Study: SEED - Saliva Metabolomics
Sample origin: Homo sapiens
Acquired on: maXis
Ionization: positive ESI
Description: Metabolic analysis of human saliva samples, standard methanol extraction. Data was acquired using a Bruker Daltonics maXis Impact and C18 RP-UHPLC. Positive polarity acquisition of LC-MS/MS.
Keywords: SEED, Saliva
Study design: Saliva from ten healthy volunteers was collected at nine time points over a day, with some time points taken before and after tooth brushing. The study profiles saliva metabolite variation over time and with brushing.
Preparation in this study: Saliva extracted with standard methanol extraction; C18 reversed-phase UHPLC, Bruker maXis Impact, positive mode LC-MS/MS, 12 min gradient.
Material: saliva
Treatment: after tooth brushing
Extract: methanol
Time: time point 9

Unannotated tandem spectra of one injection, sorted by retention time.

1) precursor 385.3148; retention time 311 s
peaks = [(283.254, 17), (282.249, 100), (225.189, 6), (198.200, 4), (197.195, 27), (112.079, 19)]

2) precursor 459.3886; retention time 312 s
peaks = [(358.330, 6), (357.328, 24), (356.324, 100), (339.316, 5), (338.314, 26)]

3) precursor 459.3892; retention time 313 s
peaks = [(357.327, 22), (356.325, 100), (338.315, 22)]

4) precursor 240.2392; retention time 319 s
peaks = [(240.239, 100), (184.184, 1), (183.180, 13), (165.168, 1), (123.121, 1), (109.105, 5), (95.089, 7), (85.104, 3), (81.073, 2), (71.088, 1)]

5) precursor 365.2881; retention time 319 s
peaks = [(365.288, 30), (308.284, 14), (307.281, 92), (263.226, 6), (262.222, 40), (241.243, 18), (240.240, 100), (183.180, 5), (126.056, 24)]

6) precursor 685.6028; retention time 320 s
peaks = [(344.309, 6), (343.306, 24), (241.243, 26), (240.240, 100)]

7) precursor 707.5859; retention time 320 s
peaks = [(366.292, 23), (365.288, 100), (307.281, 13), (262.222, 13), (240.240, 8), (126.057, 6)]

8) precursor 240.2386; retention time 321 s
peaks = [(240.239, 100), (184.183, 1), (183.179, 13), (165.168, 2), (123.121, 2), (109.104, 6), (95.088, 8), (85.104, 3), (81.073, 2), (71.088, 2)]

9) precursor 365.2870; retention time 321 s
peaks = [(365.286, 32), (308.283, 14), (307.280, 89), (263.225, 6), (262.221, 41), (241.242, 17), (240.239, 100), (183.179, 6), (126.056, 25)]

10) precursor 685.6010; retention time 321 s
peaks = [(343.304, 12), (241.242, 18), (240.239, 100)]

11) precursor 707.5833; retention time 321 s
peaks = [(366.291, 24), (365.287, 100), (307.280, 15), (262.221, 17), (240.239, 6), (126.056, 7)]

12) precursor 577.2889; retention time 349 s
peaks = [(329.141, 4), (313.129, 6), (312.133, 15), (311.131, 100), (142.941, 25)]

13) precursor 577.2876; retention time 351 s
peaks = [(313.129, 5), (312.133, 13), (311.130, 100), (142.940, 23)]

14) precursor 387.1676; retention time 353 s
peaks = [(359.148, 10), (341.136, 42), (324.128, 6), (323.124, 27), (305.114, 20), (208.965, 7), (190.956, 25), (172.944, 45), (154.935, 82), (136.923, 100)]

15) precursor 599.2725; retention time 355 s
peaks = [(599.270, 6), (313.130, 11), (312.134, 16), (311.131, 100), (142.940, 20)]

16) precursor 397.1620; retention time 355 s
peaks = [(264.993, 9), (246.983, 63), (230.973, 9), (228.972, 85), (210.962, 9), (167.025, 33), (149.015, 87), (132.006, 8), (131.003, 100), (112.993, 13)]

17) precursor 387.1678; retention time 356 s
peaks = [(359.147, 13), (341.135, 29), (323.125, 21), (305.114, 18), (192.883, 5), (190.957, 18), (172.945, 54), (154.934, 77), (138.920, 5), (136.924, 100)]

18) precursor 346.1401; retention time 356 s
peaks = [(341.132, 6), (305.115, 6), (261.178, 6), (241.243, 5), (240.234, 6), (190.956, 15), (172.944, 40), (154.934, 54), (138.920, 6), (136.924, 100)]

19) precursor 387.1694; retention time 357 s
peaks = [(359.147, 14), (341.136, 33), (323.126, 25), (305.113, 19), (290.850, 7), (190.957, 21), (172.945, 42), (154.935, 86), (138.920, 7), (136.924, 100)]

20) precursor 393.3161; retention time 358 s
peaks = [(393.316, 53), (336.313, 26), (335.310, 100), (290.251, 66), (269.270, 20), (268.269, 92), (246.983, 15), (149.016, 17), (131.004, 21), (126.056, 22)]

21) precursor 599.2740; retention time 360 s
peaks = [(599.276, 6), (329.144, 5), (313.130, 11), (312.135, 16), (311.132, 100), (142.942, 20)]

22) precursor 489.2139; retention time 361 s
peaks = [(487.333, 36), (415.174, 63), (398.168, 15), (397.164, 70), (246.985, 91), (228.973, 100), (210.962, 8), (154.933, 12), (149.015, 23), (131.005, 37)]

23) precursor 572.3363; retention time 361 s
peaks = [(311.132, 100), (307.162, 6), (290.157, 6), (289.150, 59), (142.941, 11), (120.959, 28)]

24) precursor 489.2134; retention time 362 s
peaks = [(487.334, 57), (415.174, 73), (398.165, 13), (397.163, 93), (341.144, 7), (246.984, 99), (228.974, 100), (167.025, 10), (149.017, 25), (131.004, 30)]

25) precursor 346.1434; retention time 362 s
peaks = [(323.127, 9), (308.302, 8), (305.116, 5), (241.240, 7), (240.235, 6), (190.958, 18), (172.946, 40), (154.935, 58), (138.920, 5), (136.924, 100)]

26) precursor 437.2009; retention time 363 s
peaks = [(437.201, 100), (415.175, 18), (397.165, 17), (246.985, 68), (228.972, 69), (172.948, 7), (167.027, 9), (149.015, 43), (136.924, 7), (131.004, 41)]

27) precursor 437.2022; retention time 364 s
peaks = [(437.201, 100), (415.171, 3), (397.165, 4), (304.132, 2), (303.126, 12), (246.985, 10), (228.973, 11), (167.029, 1), (149.016, 8), (131.005, 7)]

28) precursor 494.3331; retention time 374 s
peaks = [(494.336, 29), (437.202, 9), (335.159, 7), (323.166, 15), (185.080, 7), (184.077, 100), (166.066, 5), (125.000, 11), (104.109, 23), (86.099, 8)]

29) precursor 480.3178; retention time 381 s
peaks = [(340.299, 27), (339.296, 100), (337.279, 40), (308.299, 10), (306.284, 5), (184.077, 14), (149.137, 5), (135.120, 6), (121.104, 10), (95.088, 5)]

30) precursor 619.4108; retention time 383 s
peaks = [(540.016, 4), (322.204, 24), (321.201, 100)]
